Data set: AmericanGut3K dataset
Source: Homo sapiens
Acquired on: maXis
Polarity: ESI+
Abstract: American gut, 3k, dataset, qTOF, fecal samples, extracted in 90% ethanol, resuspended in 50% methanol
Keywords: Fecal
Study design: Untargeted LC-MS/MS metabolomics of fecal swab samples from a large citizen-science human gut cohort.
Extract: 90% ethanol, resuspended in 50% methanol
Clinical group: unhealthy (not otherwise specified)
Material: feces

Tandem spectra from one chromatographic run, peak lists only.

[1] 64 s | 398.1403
other peaks, below 25% | 104.0523,149.0711,151.9736,174.0399,184.0994,189.0876,219.0262,252.0185,269.1046,351.0608,380.1263,381.1439
main peaks, above 25% of base peak | 147.0590,268.0779

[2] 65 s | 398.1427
other peaks, below 25% | 115.9639,118.0329,151.9774,164.0393,197.0397,213.1251,217.0777,270.0666,320.3787,370.1983,380.1276
main peaks, above 25% of base peak | 147.0570,268.0770,269.0800

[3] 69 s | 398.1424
other peaks, below 25% | 115.9564,147.0592,148.0608,223.0773,231.0503,265.0787,269.0760,293.0923,311.0463,325.9810,345.1892,380.1215,398.1435
main peaks, above 25% of base peak | 268.0783

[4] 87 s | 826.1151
other peaks, below 25% | 188.0711,206.0977,270.0041,289.9408,348.9760,352.9436,378.4205,463.6949,478.0153,540.0007,623.0368,656.9078
main peaks, above 25% of base peak | 205.0990,622.0268

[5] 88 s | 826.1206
other peaks, below 25% | 144.0785,146.0620,188.0720,189.0795,199.8808,210.9221,246.9230,309.9533,455.9888,475.9885,540.0148,623.0291
main peaks, above 25% of base peak | 205.0953,622.0326

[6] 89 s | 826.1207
other peaks, below 25% | 144.0814,170.0618,188.0679,205.0956,206.0967,331.9571,433.9103,477.9916,540.0006,623.0382,624.0370,644.0331,657.9998
main peaks, above 25% of base peak | 622.0283

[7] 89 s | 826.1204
other peaks, below 25% | 159.0869,205.0975,206.1027,331.9560,353.9586,413.9689,475.9916,540.0006,541.0121,558.0201,621.9482,623.0371
main peaks, above 25% of base peak | 188.0687,622.0300

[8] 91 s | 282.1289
other peaks, below 25% | 86.0974,112.9982,123.0428,133.1056,143.1096,144.0828,188.0698,200.0709,205.0984,208.9818,255.0034
main peaks, above 25% of base peak | 132.1008,136.0607,151.0443

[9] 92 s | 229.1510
other peaks, below 25% | 84.0466,86.0983,106.0385,116.0723,128.9510,135.0691,136.9441,145.9300,163.9340,182.0916,183.1131,211.0598,224.0032
main peaks, above 25% of base peak | 229.1538

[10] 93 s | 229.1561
other peaks, below 25% | 86.0955,111.0025,116.0676,117.1036,163.9346,163.9783,168.0630,182.0923,183.1095,190.0479,192.0179,204.9697,211.0947
main peaks, above 25% of base peak | 229.1525

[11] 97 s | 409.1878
other peaks, below 25% | 170.0594,189.0724,203.0850,206.0989,221.0169,227.0724,248.0306,276.1835,307.1475,346.2880,373.1395
main peaks, above 25% of base peak | 146.0603,188.0689,205.0950

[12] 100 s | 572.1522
other peaks, below 25% | 81.0328,135.0279,153.0575,156.0133,161.0661,205.0964,227.0886,261.0573,357.0592,367.1112,418.0955,509.9943,572.1588
main peaks, above 25% of base peak | 152.0570

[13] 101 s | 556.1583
other peaks, below 25% | 83.0003,113.1185,137.0639,205.1014,225.0911,276.0714,299.1299,309.0519,313.2213,355.1132,398.9842,482.9909,556.1511
main peaks, above 25% of base peak | 136.0619

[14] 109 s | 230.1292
other peaks, below 25% | 87.0985,108.0557,117.0769,160.0929,179.1552,185.1616,191.0548,211.1267,212.1152,215.1225,215.8047
main peaks, above 25% of base peak | 86.0951,116.0701,230.1290

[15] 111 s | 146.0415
other peaks, below 25% | 84.0824,114.9671,117.0402,117.0612,119.0029,126.0423,128.0700,128.9472,132.9810,133.0354
main peaks, above 25% of base peak | 146.0406

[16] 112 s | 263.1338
other peaks, below 25% | 86.0942,132.1011,133.1019,203.0782,244.1189,245.1239
main peaks, above 25% of base peak | 261.1310,263.1350

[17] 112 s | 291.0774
other peaks, below 25% | 115.0100,128.0973,143.0895,152.1476,174.1881,177.0450,180.0711,231.0766,235.0417,265.0955,271.1124,289.1186
main peaks, above 25% of base peak | 289.0853,291.0788

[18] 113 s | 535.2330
other peaks, below 25% | 147.1175,150.0943,229.0998,261.1275,277.0896,298.0961,358.1326,373.1528,431.9744,439.9948,447.2388,489.0553,533.2498
main peaks, above 25% of base peak | 297.0916

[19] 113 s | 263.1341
other peaks, below 25% | 132.1028,245.0912
main peaks, above 25% of base peak | 261.1310,263.1360

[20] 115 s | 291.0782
other peaks, below 25% | 86.0941,120.0532,136.1126,147.0441,159.0416,188.9080,202.0025,233.1306,244.1218,248.0881,249.0415,289.0558
main peaks, above 25% of base peak | 177.0425,289.0875

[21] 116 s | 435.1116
other peaks, below 25% | 127.0515,137.0635,142.9434,152.8794,184.1572,212.0426,216.0875,217.1233,228.0854,235.1131,323.0763,332.0742,384.9070
main peaks, above 25% of base peak | 136.0617

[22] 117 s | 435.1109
other peaks, below 25% | 119.0340,138.0526,154.0849,161.0537,171.0705,207.0622,216.0821,225.0834,293.0488,323.0749,336.9849,382.0241,399.0821
main peaks, above 25% of base peak | 136.0611

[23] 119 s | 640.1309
other peaks, below 25% | 235.0095,306.9664,348.0394,350.0320,364.0373,382.0503,387.0657,432.1335,520.0568,575.9827,622.0238,623.0275,638.1139
main peaks, above 25% of base peak | 640.1332

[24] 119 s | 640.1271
other peaks, below 25% | 163.0842,219.0209,235.0171,293.1097,305.0443,309.0117,325.0151,364.0299,378.1078,386.2275,622.0274,622.1238,638.1328
main peaks, above 25% of base peak | 640.1271

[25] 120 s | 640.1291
other peaks, below 25% | 165.1013,281.0207,323.0311,325.0071,364.0298,393.9723,413.0176,419.6672,591.2380,622.0330,637.1202,637.6169,638.1323
main peaks, above 25% of base peak | 640.1285

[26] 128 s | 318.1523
other peaks, below 25% | 86.0946,121.0831,166.0891,169.0994,211.0653,229.1617,244.1237,260.1116,276.1115,288.0087,301.1237,316.1825,316.2216
main peaks, above 25% of base peak | 318.1523

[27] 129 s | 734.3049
other peaks, below 25% | 123.9698,213.0829,215.0118,226.1191,231.0847,303.0954,321.1108,355.1614,475.0610,490.2379,518.1136,658.8526
main peaks, above 25% of base peak | 129.1032,244.1323

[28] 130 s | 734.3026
other peaks, below 25% | 213.0885,244.1315,280.1459,355.1575,363.1351,373.1846,409.9591,451.1211,458.2139,572.1235
main peaks, above 25% of base peak | 129.1007,226.1175,362.1335,734.3003

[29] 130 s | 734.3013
other peaks, below 25% | 130.1041,185.0863,219.0820,226.1162,227.0674,244.1322,362.1413,381.2220,451.1356,490.2343,642.2856,716.2985
main peaks, above 25% of base peak | 129.1025,734.3041

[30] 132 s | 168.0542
other peaks, below 25% | 84.9594,117.0367,119.0242,120.9801,126.0430,130.0505,134.0346,139.0488,139.1249,147.0371,148.0575,155.0466,163.0327
main peaks, above 25% of base peak | 168.0540
